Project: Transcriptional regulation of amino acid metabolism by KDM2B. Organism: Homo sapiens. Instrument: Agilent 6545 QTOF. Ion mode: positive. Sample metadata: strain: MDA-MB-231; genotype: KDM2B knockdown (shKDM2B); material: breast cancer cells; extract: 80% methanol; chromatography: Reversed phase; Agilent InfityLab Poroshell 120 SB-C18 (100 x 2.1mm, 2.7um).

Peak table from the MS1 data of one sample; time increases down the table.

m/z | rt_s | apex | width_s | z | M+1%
437.4346 | 1094 | 2.4e5 | 57 | - | -
483.3467 | 1094 | 2.0e5 | 4 | - | -
615.4547 | 1094 | 1.7e5 | 7 | 2 | 69
435.3674 | 1095 | 1.8e5 | 3 | - | -
256.2629 | 1096 | 3.0e5 | 14 | - | -
388.3409 | 1096 | 2.0e5 | 11 | - | -
365.2693 | 1097 | 2.8e5 | 44 | - | -
403.2498 | 1098 | 7.9e5 | 7 | 1 | 24
459.3007 | 1098 | 2.9e5 | 6 | 1 | 32
114.0661 | 1098 | 2.1e5 | 3 | - | -
412.2497 | 1098 | 1.9e5 | 7 | - | -
902.8168 | 1099 | 6.0e5 | 53 | - | -
489.3120 | 1099 | 2.1e5 | 6 | - | -
401.3403 | 1099 | 1.2e6 | 6 | 1 | 32
355.2513 | 1099 | 3.8e5 | 8 | 1 | 21
734.6322 | 1099 | 2.4e5 | 36 | - | -
117.1021 | 1099 | 2.0e5 | 7 | - | -
632.5617 | 1099 | 1.9e5 | 8 | - | -
414.2496 | 1099 | 1.6e5 | 8 | - | -
589.5587 | 1100 | 4.6e5 | 75 | - | -
383.3983 | 1100 | 4.0e5 | 25 | - | -
846.6498 | 1100 | 3.8e5 | 7 | 1 | 47
369.2304 | 1100 | 1.9e5 | 7 | - | -
369.3503 | 1101 | 8.0e5 | 14 | 1 | 36
297.2775 | 1101 | 5.7e5 | 6 | 1 | 20
658.5242 | 1101 | 2.4e5 | 13 | 1 | 49
315.2882 | 1101 | 2.3e5 | 3 | - | -
114.0912 | 1101 | 1.8e5 | 3 | - | -
270.2781 | 1102 | 4.9e5 | 6 | - | -
283.2625 | 1103 | 1.4e6 | 6 | 1 | 20
134.0350 | 1103 | 2.4e5 | 77 | - | -
328.3195 | 1103 | 2.1e5 | 6 | 1 | 35
300.2887 | 1104 | 3.3e5 | 7 | 1 | 22
308.2938 | 1108 | 3.8e5 | 6 | 1 | 21
199.0103 | 1109 | 6.4e5 | 203 | - | -
190.0379 | 1111 | 2.3e5 | 35 | - | -
125.9860 | 1111 | 5.9e5 | 35 | - | -
153.0048 | 1111 | 5.6e5 | 48 | - | -
246.9430 | 1111 | 1.9e5 | 26 | - | -
158.0121 | 1112 | 1.6e6 | 35 | - | -
177.0064 | 1112 | 8.1e5 | 36 | - | -
294.9411 | 1113 | 2.2e5 | 36 | - | -
374.3255 | 1114 | 3.6e5 | 8 | - | -
213.1840 | 1114 | 2.2e5 | 10 | - | -
331.2834 | 1114 | 1.7e5 | 8 | - | -
84.9601 | 1115 | 8.4e5 | 40 | - | -
83.0608 | 1115 | 1.7e5 | 37 | - | -
278.9693 | 1115 | 1.7e5 | 31 | - | -
103.0067 | 1115 | 6.3e5 | 33 | - | -
144.9803 | 1115 | 2.4e5 | 35 | - | -
195.0171 | 1116 | 1.6e5 | 83 | - | -
162.0055 | 1118 | 1.7e5 | 158 | - | -
120.9793 | 1118 | 1.0e6 | 202 | - | -
138.9828 | 1118 | 2.6e5 | 23 | - | -
174.9748 | 1122 | 5.0e5 | 30 | - | -
172.9781 | 1123 | 8.3e5 | 27 | - | -
262.9150 | 1124 | 2.3e5 | 56 | - | -
141.0499 | 1127 | 2.7e5 | 27 | - | -
112.9997 | 1127 | 1.8e5 | 52 | - | -
91.0564 | 1129 | 5.6e5 | 64 | - | -
126.9813 | 1129 | 5.1e5 | 30 | - | -
218.1644 | 1129 | 1.6e5 | 35 | - | -
131.1538 | 1130 | 6.5e5 | 26 | - | -
128.9793 | 1131 | 2.5e5 | 31 | - | -
168.9796 | 1133 | 7.7e5 | 213 | - | -
121.9870 | 1133 | 3.7e5 | 234 | - | -
171.9783 | 1133 | 3.0e5 | 33 | - | -
131.9610 | 1133 | 3.9e5 | 64 | - | -
130.9873 | 1134 | 3.7e5 | 278 | - | -
139.0540 | 1136 | 4.1e5 | 33 | - | -
143.1538 | 1136 | 3.1e5 | 28 | - | -
161.9973 | 1137 | 1.9e5 | 12 | - | -
399.1286 | 1139 | 2.1e5 | 27 | - | -
114.0661 | 1140 | 2.8e5 | 12 | - | -
160.9895 | 1140 | 5.8e5 | 46 | - | -
117.1384 | 1142 | 2.7e5 | 10 | - | -
205.9871 | 1143 | 7.9e5 | 60 | - | -
98.9843 | 1144 | 1.4e6 | 73 | - | -
192.0079 | 1144 | 8.4e5 | 42 | - | -
154.9552 | 1144 | 7.0e5 | 69 | - | -
156.9521 | 1144 | 2.3e5 | 67 | - | -
177.1378 | 1145 | 6.0e5 | 33 | - | -
191.1534 | 1146 | 1.0e6 | 31 | 1 | 14
239.9917 | 1146 | 1.8e5 | 48 | - | -
152.0082 | 1147 | 2.0e5 | 65 | - | -
592.9399 | 1147 | 2.0e5 | 39 | - | -
310.9135 | 1148 | 1.8e5 | 40 | - | -
398.8774 | 1150 | 1.9e5 | 29 | - | -
145.1694 | 1151 | 2.4e5 | 33 | - | -
125.0387 | 1152 | 4.7e5 | 74 | - | -
153.0332 | 1153 | 2.8e5 | 54 | - | -
182.0228 | 1156 | 1.1e6 | 33 | - | -
295.9272 | 1156 | 2.8e5 | 39 | - | -
232.1797 | 1157 | 8.0e5 | 36 | - | -
185.9734 | 1165 | 5.6e5 | 70 | - | -
187.9702 | 1166 | 1.7e5 | 66 | - | -
149.9971 | 1168 | 4.1e5 | 54 | - | -
294.9190 | 1170 | 8.1e5 | 53 | - | -
145.9894 | 1170 | 2.3e5 | 135 | - | -
194.0069 | 1172 | 6.5e5 | 71 | - | -
